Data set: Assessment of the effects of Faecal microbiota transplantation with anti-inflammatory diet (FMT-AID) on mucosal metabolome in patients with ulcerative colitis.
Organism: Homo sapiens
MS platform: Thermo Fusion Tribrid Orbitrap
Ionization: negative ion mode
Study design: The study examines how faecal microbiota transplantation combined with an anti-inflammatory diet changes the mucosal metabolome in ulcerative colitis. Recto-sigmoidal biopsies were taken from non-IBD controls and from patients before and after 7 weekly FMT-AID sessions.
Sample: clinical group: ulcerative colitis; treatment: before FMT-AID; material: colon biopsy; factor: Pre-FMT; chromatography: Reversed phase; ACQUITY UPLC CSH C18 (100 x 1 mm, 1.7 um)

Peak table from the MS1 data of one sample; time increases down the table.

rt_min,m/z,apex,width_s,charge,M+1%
2.30,151.0088,8.0e3,11,-,-
2.30,231.1352,5.8e3,20,-,-
2.30,101.9408,5.7e3,12,-,-
2.33,395.0958,1.1e5,21,1,20
2.33,422.0697,6.7e3,7,-,-
2.36,124.9912,1.5e4,130,-,-
2.36,234.9531,7.0e3,20,-,-
2.38,199.9813,1.8e4,28,-,-
2.41,300.0256,2.4e4,18,-,-
2.41,378.0121,2.3e4,14,-,-
2.41,197.0317,1.7e4,64,-,-
2.41,196.0616,1.2e4,28,-,-
2.41,246.0620,8.0e3,12,-,-
2.41,175.0611,7.8e3,34,-,-
2.41,318.0597,7.5e3,7,-,-
2.41,212.0565,6.6e3,12,-,-
2.44,383.1226,7.9e4,12,1,24
2.44,316.0415,6.4e4,14,1,14
2.44,157.0141,5.7e4,14,-,-
2.44,310.0246,5.5e4,14,-,-
2.44,456.0839,3.2e4,16,-,-
2.44,148.0073,3.2e4,25,-,-
2.44,191.9463,2.8e4,62,-,-
2.44,324.9886,2.3e4,16,-,-
2.44,289.0574,2.2e4,20,-,-
2.44,243.0542,1.5e4,18,-,-
2.44,360.1527,1.5e4,21,-,-
2.44,384.0291,1.2e4,16,-,-
2.44,289.0122,1.1e4,9,-,-
2.44,410.0783,9.4e3,9,-,-
2.44,478.0659,9.0e3,16,-,-
2.44,306.0676,8.7e3,14,-,-
2.44,211.1089,8.4e3,55,-,-
2.44,270.0362,7.0e3,9,-,-
2.44,606.0748,6.3e3,9,-,-
2.47,424.1364,2.6e4,14,-,-
2.47,392.0771,2.5e4,18,-,-
2.47,247.9625,1.8e4,20,-,-
2.47,523.0533,1.5e4,14,-,-
2.47,232.9981,1.4e4,27,-,-
2.47,169.0142,1.3e4,55,-,-
2.47,243.0123,1.2e4,11,-,-
2.47,280.0137,1.0e4,44,-,-
2.47,144.0301,9.7e3,78,-,-
2.47,413.0866,8.7e3,11,-,-
2.47,445.9996,7.7e3,7,-,-
2.47,258.9774,7.1e3,11,-,-
2.47,116.9421,6.8e3,44,-,-
2.47,158.0142,6.7e3,25,-,-
2.50,91.0130,3.9e4,28,-,-
2.50,171.0275,3.4e4,21,-,-
2.50,347.1098,1.9e4,16,-,-
2.50,309.1094,1.4e4,12,-,-
2.50,209.0569,8.2e3,12,-,-
2.50,100.0038,7.7e3,89,-,-
2.50,297.1195,6.8e3,11,-,-
2.50,119.9468,6.4e3,9,-,-
2.50,139.0399,6.1e3,18,-,-
2.53,243.0695,2.1e4,25,-,-
2.53,289.1207,1.9e4,21,-,-
2.53,243.1031,1.6e4,21,-,-
2.53,307.0553,1.5e4,23,-,-
2.53,260.0453,1.5e4,43,-,-
2.53,349.0890,1.2e4,16,-,-
2.53,306.0684,9.2e3,9,-,-
2.53,318.9997,8.8e3,37,-,-
2.53,274.9731,8.1e3,25,-,-
2.56,88.0402,9.5e4,16,-,-
2.56,198.0384,6.5e4,16,-,-
2.56,289.0585,3.3e4,16,-,-
2.56,173.5395,3.1e4,9,-,-
2.56,260.0090,1.9e4,18,-,-
2.56,373.0202,1.8e4,16,-,-
2.56,342.9875,1.7e4,25,-,-
2.56,333.0320,1.2e4,25,-,-
2.56,112.0232,1.1e4,457,-,-
2.56,359.0313,8.4e3,20,-,-
2.56,375.0141,7.8e3,18,-,-
2.56,276.0134,7.1e3,20,-,-
2.56,237.0618,6.5e3,21,-,-
2.59,357.0554,1.0e5,20,1,11
2.59,319.0784,1.0e5,18,1,12
2.59,341.0299,9.4e4,20,1,10
2.59,387.9849,9.1e4,23,1,12
2.59,379.0373,8.7e4,20,1,13
2.59,473.0740,6.0e4,16,1,17
2.59,91.0050,3.8e4,27,-,-
2.59,325.0445,3.2e4,23,-,-
2.59,200.0565,3.1e4,18,-,-
2.59,278.0182,3.0e4,44,-,-
2.59,360.0767,3.0e4,28,-,-
2.59,244.0596,3.0e4,20,-,-
2.59,290.0653,3.0e4,18,-,-
2.59,110.0246,3.0e4,23,-,-
2.59,276.0177,3.0e4,28,-,-
2.59,331.0785,2.8e4,20,-,-
2.59,269.0589,1.9e4,18,-,-
2.59,363.1073,1.7e4,21,-,-
2.59,140.0352,1.7e4,142,-,-
2.59,541.0614,1.5e4,14,-,-
